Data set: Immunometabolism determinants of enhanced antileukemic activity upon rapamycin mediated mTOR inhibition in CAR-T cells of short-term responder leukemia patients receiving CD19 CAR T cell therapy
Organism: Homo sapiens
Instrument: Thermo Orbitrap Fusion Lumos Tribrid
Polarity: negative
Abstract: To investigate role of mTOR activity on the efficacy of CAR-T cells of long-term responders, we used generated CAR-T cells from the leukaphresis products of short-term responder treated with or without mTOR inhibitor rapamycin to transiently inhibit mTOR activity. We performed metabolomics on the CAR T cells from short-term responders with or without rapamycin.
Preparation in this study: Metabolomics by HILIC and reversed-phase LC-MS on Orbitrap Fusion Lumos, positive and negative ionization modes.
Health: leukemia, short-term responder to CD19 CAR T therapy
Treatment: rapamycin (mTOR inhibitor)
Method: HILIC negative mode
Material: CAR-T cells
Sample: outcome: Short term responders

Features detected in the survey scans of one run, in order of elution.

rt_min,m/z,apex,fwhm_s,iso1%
0.92,311.223,4.6e4,37,-
0.92,126.056,4.4e4,52,-
0.93,279.163,4.2e5,3,12
0.93,337.206,2.7e5,4,-
0.93,351.221,2.0e5,3,-
0.93,187.007,1.7e5,3,-
0.93,323.190,1.2e5,3,-
0.93,112.982,7.5e4,5,-
0.93,179.071,7.3e4,59,-
0.93,367.358,6.2e4,54,-
0.93,346.260,5.9e4,59,-
0.93,325.166,4.9e4,37,-
0.93,283.283,4.2e4,7,-
0.94,296.981,8.2e4,6,-
0.94,283.246,4.2e4,33,-
0.95,113.994,2.0e5,5,-
0.95,180.957,1.6e5,61,-
0.95,168.989,8.3e4,2,-
0.95,136.967,4.8e4,5,-
0.95,720.372,4.7e4,2,-
0.96,381.231,9.1e4,3,-
0.96,692.341,5.6e4,3,-
0.97,655.553,4.4e5,4,46
0.97,627.521,6.8e4,3,-
0.97,367.216,4.6e4,2,-
0.98,353.200,2.8e5,2,-
0.98,703.552,1.2e5,3,42
0.98,666.569,1.2e5,5,52
0.98,697.563,8.8e4,3,-
0.98,209.031,7.7e4,5,-
0.98,295.085,6.6e4,8,-
0.98,638.537,6.4e4,3,-
0.98,669.297,6.0e4,6,-
0.99,150.009,3.6e5,5,-
0.99,225.062,2.4e5,7,-
0.99,91.957,1.7e5,7,-
0.99,459.231,1.7e5,3,-
0.99,94.001,7.7e4,7,-
0.99,387.097,7.4e4,3,-
0.99,264.940,7.2e4,55,-
0.99,120.017,7.0e4,59,-
0.99,213.113,5.8e4,51,-
0.99,94.998,5.3e4,3,-
0.99,267.055,5.3e4,4,-
0.99,193.036,4.8e4,4,-
0.99,238.145,4.7e4,5,-
0.99,285.135,4.4e4,12,-
1.00,75.962,4.1e5,7,-
1.00,167.020,2.3e5,7,-
1.00,409.311,2.2e5,3,-
1.00,92.022,1.9e5,8,-
1.00,76.970,1.6e5,59,-
1.00,224.033,1.5e5,4,-
1.00,203.973,1.1e5,57,-
1.00,239.049,9.9e4,4,-
1.00,255.160,9.3e4,5,-
1.00,109.968,5.9e4,5,-
1.00,114.921,5.4e4,5,-
1.00,169.051,4.5e4,8,-
1.01,77.369,4.3e5,4,-
1.01,287.979,3.2e5,29,-
1.01,681.297,2.2e5,4,44
1.01,699.578,1.6e5,4,46
1.01,265.075,1.5e5,46,-
1.01,77.370,1.5e5,4,-
1.01,397.226,1.4e5,3,-
1.01,290.176,1.3e5,58,-
1.01,323.961,1.1e5,5,-
1.01,474.964,1.1e5,15,-
1.01,141.895,1.1e5,54,-
1.01,173.828,8.5e4,4,-
1.01,215.015,8.5e4,32,-
1.01,222.077,6.5e4,9,-
1.01,152.035,6.4e4,60,-
1.01,226.145,6.0e4,53,-
1.01,243.968,5.4e4,8,-
1.01,288.029,5.2e4,7,-
1.01,94.995,5.1e4,56,-
1.01,217.012,5.1e4,5,-
1.01,173.832,4.4e4,4,-
1.02,341.966,3.6e5,9,17
1.02,235.121,2.7e5,19,-
1.02,729.589,2.5e5,5,52
1.02,279.127,9.2e4,3,-
1.02,432.954,9.2e4,60,-
1.02,459.327,8.6e4,3,-
1.02,221.031,7.4e4,46,-
1.02,621.179,6.8e4,2,-
1.02,431.033,6.6e4,5,-
1.02,227.004,6.4e4,5,-
1.02,521.084,5.6e4,4,-
1.02,260.997,5.3e4,59,-
1.02,462.135,5.0e4,6,-
1.02,273.978,4.6e4,8,-
1.02,269.139,4.3e4,25,-
1.03,447.064,4.4e5,4,43
1.03,443.248,2.9e5,3,-
1.03,353.216,1.7e5,5,-
1.03,154.099,1.7e5,57,-
1.03,271.963,1.3e5,12,-
1.03,351.233,6.9e4,2,-
1.03,305.987,5.1e4,42,-
1.04,698.287,4.3e5,5,42
1.04,191.020,4.2e5,62,-
1.04,304.065,3.0e5,4,-
1.04,311.975,2.1e5,3,-
1.04,194.906,2.0e5,2,-
1.04,753.226,9.1e4,4,-
1.04,388.996,6.2e4,3,-
1.04,187.061,5.3e4,58,-
1.05,417.211,3.9e5,3,-
1.05,183.012,3.5e5,4,-
1.05,249.150,2.4e5,4,-
1.05,711.307,1.9e5,4,-
1.05,315.058,1.5e5,7,-
1.05,447.384,1.2e5,2,-
1.05,209.013,8.7e4,2,-
1.05,226.007,6.5e4,6,-
1.06,687.412,4.4e5,4,47
1.06,653.169,3.4e5,3,-
1.06,447.134,3.4e5,7,26
1.06,646.615,3.2e5,4,53
1.06,680.620,3.1e5,3,49
1.06,648.629,2.7e5,4,39
1.06,416.022,2.4e5,3,-
1.06,433.066,1.7e5,3,-
1.06,427.189,1.6e5,2,-
1.06,620.599,1.6e5,2,-
1.06,724.339,1.6e5,3,-
1.06,704.620,1.6e5,2,-
1.06,678.604,1.3e5,2,-
1.06,267.090,1.3e5,50,-
1.06,689.620,1.2e5,2,-
1.06,116.933,1.1e5,2,-
1.06,282.098,1.1e5,4,-
1.06,277.144,9.6e4,5,-
1.06,247.170,9.6e4,5,-
1.06,403.195,8.7e4,4,-
1.06,173.957,7.8e4,4,-
1.06,407.188,7.3e4,2,-
1.07,487.400,4.1e5,3,-
1.07,475.364,2.3e5,4,-
1.07,283.101,2.3e5,4,-
1.07,456.369,2.1e5,3,-
1.07,337.184,1.9e5,4,-
1.07,154.947,1.6e5,7,-
1.07,515.431,1.4e5,2,-
1.07,102.020,1.2e5,59,-
1.07,232.979,1.1e5,7,-
1.07,112.990,9.7e4,7,-
1.07,282.995,9.3e4,7,-
1.07,111.009,8.2e4,36,-
1.07,243.179,6.8e4,2,-
1.08,283.137,4.3e5,2,-
1.08,113.989,3.9e5,67,-
1.08,323.169,3.4e5,4,-
1.08,165.019,3.3e5,65,-
1.08,428.338,3.1e5,5,-
1.08,423.421,3.0e5,5,35
1.08,421.405,2.7e5,3,-
1.08,283.111,2.6e5,3,-
1.08,288.013,2.4e5,56,-
1.08,388.156,2.3e5,4,-
1.08,301.166,2.3e5,4,-
1.08,459.369,1.9e5,4,-
1.08,381.374,1.9e5,4,-
1.08,624.558,1.6e5,3,-
1.08,579.511,1.6e5,4,-
1.08,269.085,1.3e5,4,-
1.08,201.077,1.0e5,9,-
1.08,353.180,9.6e4,2,-
1.08,243.053,9.5e4,6,-
1.08,231.176,8.2e4,6,-
1.09,543.296,4.1e5,4,34
1.09,353.343,3.7e5,3,-
1.09,359.048,3.0e5,4,-
1.09,205.160,2.9e5,5,-
1.09,309.153,2.8e5,5,-
1.09,363.327,2.6e5,4,-
1.09,411.239,2.5e5,5,-
1.09,339.163,2.3e5,4,-
1.09,126.905,2.1e5,7,-
1.09,325.311,2.0e5,4,-
1.09,391.359,1.9e5,4,-
1.09,139.897,1.8e5,71,-
1.09,385.312,1.8e5,3,-
1.09,405.268,1.5e5,2,-
1.09,215.960,1.2e5,6,-
1.09,112.990,9.7e4,10,-
1.10,431.338,4.0e5,4,31
1.10,269.122,3.1e5,5,-
1.10,478.302,2.6e5,3,-
1.10,359.296,2.4e5,4,-
1.10,361.311,1.8e5,3,-
1.10,236.096,1.8e5,7,-
1.10,160.908,9.7e4,83,-
1.10,183.004,8.6e4,11,-
1.11,297.280,4.2e5,4,-
1.11,104.333,3.5e5,5,-
1.11,319.230,2.9e5,7,-
1.11,325.148,2.2e5,6,-
1.11,415.307,1.9e5,5,-
1.11,273.127,1.9e5,5,-
1.11,323.150,1.9e5,7,-
1.11,104.581,1.7e5,5,-
1.11,357.280,1.5e5,2,-
1.11,252.099,1.2e5,5,-
1.11,151.581,6.3e4,2,-
1.12,305.216,4.2e5,5,-
1.12,195.139,3.9e5,4,-
1.12,70.816,2.9e5,4,-
1.12,625.424,1.9e5,2,-
1.12,335.296,1.8e5,3,-
1.12,295.137,1.8e5,5,-
1.12,157.051,1.6e5,18,-
1.12,85.154,1.4e5,2,-
1.12,420.296,1.3e5,5,-
1.12,296.268,1.2e5,2,-
1.12,83.025,1.1e5,67,-
1.12,104.583,1.0e5,3,-
1.13,291.200,4.5e5,5,-
1.13,385.046,3.9e5,4,-
1.13,639.558,3.5e5,4,59
1.13,295.264,3.1e5,4,-
1.13,241.996,3.0e5,8,-
1.13,70.817,2.2e5,4,-
1.13,178.296,2.0e5,4,-
1.13,477.289,1.8e5,5,-
1.13,669.605,1.6e5,4,-
1.13,459.333,1.6e5,4,-
1.13,289.166,1.5e5,4,-
1.13,597.393,1.4e5,2,-
1.13,271.119,1.3e5,8,-
1.13,661.542,1.2e5,2,-
1.13,248.080,1.1e5,5,-
1.14,187.098,4.5e5,4,-
1.14,585.510,4.5e5,3,-
1.14,267.233,3.6e5,3,-
1.14,655.553,3.1e5,2,-
1.14,498.229,3.0e5,5,-
1.14,697.469,2.8e5,4,50
1.14,311.259,2.4e5,3,-
1.14,341.270,2.4e5,3,-
1.14,174.934,2.1e5,8,-
1.14,325.275,2.0e5,4,-
1.14,375.275,1.7e5,5,-
1.14,357.014,1.6e5,13,-
1.14,275.150,1.5e5,4,-
1.14,369.301,1.5e5,4,-
1.14,104.010,1.4e5,6,-
1.14,561.487,1.4e5,3,-
1.14,353.307,1.3e5,2,-
1.14,137.024,1.3e5,12,-
1.14,355.194,1.3e5,4,-
1.14,197.155,1.2e5,7,-
1.14,100.926,9.1e4,36,-
1.14,133.014,8.3e4,63,-
1.14,88.004,8.0e4,4,-
1.14,97.323,7.2e4,3,-
1.15,283.229,3.4e5,6,-
1.15,669.438,3.0e5,2,-
1.15,213.186,2.7e5,4,-
1.15,199.170,2.7e5,3,-
1.15,361.260,2.7e5,3,-
1.15,527.395,2.3e5,2,-
1.15,167.108,2.2e5,5,-
1.15,223.134,2.2e5,7,-
1.15,371.280,2.2e5,4,-
1.15,138.032,2.0e5,2,-
1.15,627.521,1.9e5,2,-
1.15,171.139,1.7e5,3,-
1.15,112.015,1.5e5,61,-
1.15,180.034,1.1e5,9,-
1.15,120.038,1.0e5,31,-
1.15,339.254,8.6e4,3,-
1.15,72.000,7.4e4,54,-
1.15,150.009,7.3e4,2,-
1.16,403.270,4.3e5,4,22
1.16,103.004,4.2e5,12,-
1.16,652.318,3.6e5,4,-
1.16,407.257,2.9e5,3,-
1.16,205.160,2.8e5,4,-
1.16,295.228,2.8e5,3,-
1.16,154.947,2.6e5,3,-
1.16,341.179,2.5e5,4,-
1.16,327.164,2.3e5,6,-
1.16,145.051,1.8e5,11,-
1.16,169.087,1.7e5,5,-
1.16,313.275,1.6e5,4,-
1.16,155.071,1.6e5,9,-
1.16,131.035,1.3e5,24,-
1.16,226.145,1.3e5,3,-
1.16,226.109,9.0e4,12,-
1.17,257.176,3.5e5,4,-
1.17,449.312,2.6e5,3,-
1.17,456.203,1.9e5,2,-
1.17,132.992,1.6e5,12,-
1.17,196.994,1.5e5,4,-
1.17,267.196,1.3e5,3,-
1.17,241.108,9.4e4,14,-
1.17,167.071,9.3e4,11,-
1.17,206.155,8.2e4,5,-
1.18,249.150,4.5e5,4,-
1.18,283.192,4.4e5,3,-
1.18,114.949,3.7e5,8,-
1.18,193.160,3.5e5,3,-
1.18,199.134,3.5e5,5,-
1.18,249.186,3.3e5,4,-
1.18,313.239,2.9e5,4,-
1.18,285.244,2.9e5,2,-
1.18,241.145,2.7e5,6,-
1.18,255.160,2.4e5,4,-
1.18,211.134,2.3e5,4,-
1.18,151.040,2.2e5,5,-
1.18,251.165,1.7e5,4,-
1.18,247.170,1.7e5,5,-
1.18,297.207,1.5e5,2,-
1.18,315.254,1.5e5,7,-
1.18,385.259,1.4e5,5,-
1.18,279.160,1.4e5,5,-
1.18,97.066,1.3e5,64,-
1.18,290.176,1.2e5,5,-
1.18,287.223,1.2e5,5,-
1.18,255.124,1.2e5,7,-
1.18,329.234,1.2e5,3,-
1.18,325.202,1.1e5,3,-
1.18,433.012,1.1e5,2,-
1.18,307.156,1.0e5,11,-
1.18,283.155,1.0e5,4,-
1.18,214.145,7.8e4,6,-
1.19,135.045,4.4e5,3,-
1.19,241.039,4.3e5,3,-
1.19,209.155,4.0e5,3,-
1.19,235.121,3.7e5,4,-
1.19,253.145,3.7e5,3,-
1.19,285.207,3.4e5,4,-
1.19,419.257,3.3e5,3,-
1.19,243.160,3.2e5,4,-
1.19,195.045,2.9e5,8,-
1.19,185.118,2.6e5,6,-
1.19,193.087,2.5e5,5,-
1.19,257.139,2.3e5,6,-
1.19,199.007,2.3e5,10,-
1.19,325.166,2.2e5,4,-
1.19,295.155,2.2e5,3,-
1.19,149.061,2.2e5,5,-
1.19,257.212,2.0e5,4,-
1.19,229.145,2.0e5,4,-
1.19,310.202,2.0e5,5,-
1.19,273.135,1.9e5,7,-
1.19,201.113,1.8e5,9,-
1.19,228.161,1.8e5,8,-
1.19,215.092,1.8e5,9,-
1.19,271.191,1.8e5,5,-
1.19,229.181,1.7e5,2,-
1.19,292.192,1.6e5,6,-
1.19,192.116,1.6e5,2,-
1.19,215.129,1.6e5,5,-
1.19,291.160,1.5e5,6,-
1.19,281.176,1.5e5,7,-
1.19,297.171,1.4e5,2,-
1.19,173.118,1.4e5,6,-
1.19,327.254,1.4e5,4,-
1.19,227.093,1.3e5,11,-
1.19,215.165,1.3e5,6,-
1.19,199.098,1.3e5,11,-
1.19,327.218,1.3e5,5,-
1.19,267.160,1.3e5,2,-
1.19,229.108,1.2e5,9,-
1.19,113.061,1.2e5,71,-
1.19,226.007,1.2e5,3,-
1.19,213.113,1.1e5,3,-
1.19,245.103,1.1e5,10,-
1.19,285.134,1.1e5,4,-
1.19,259.119,9.8e4,12,-
1.19,177.092,9.6e4,4,-
1.19,343.213,9.6e4,3,-
1.19,185.045,9.4e4,14,-
1.19,145.087,9.2e4,9,-
1.19,301.006,9.1e4,2,-
1.19,311.151,8.9e4,3,-
1.19,231.176,8.9e4,5,-
1.19,159.103,8.5e4,5,-
1.19,329.161,8.2e4,3,-
1.19,341.161,8.0e4,3,-
1.19,287.114,6.9e4,5,-
1.19,352.213,4.4e5,4,-
1.19,463.328,3.7e5,3,-
1.19,431.052,3.1e5,2,-
1.19,773.534,3.1e5,3,-
1.19,778.571,2.8e5,3,45
1.19,772.528,2.6e5,3,-
1.19,532.422,2.5e5,2,-
1.19,489.213,2.1e5,4,-
1.19,275.166,1.9e5,6,-
1.19,291.989,1.9e5,4,-
1.19,405.286,1.8e5,3,-
1.19,243.197,1.7e5,2,-
1.19,227.129,1.7e5,7,-
1.19,504.391,1.4e5,2,-
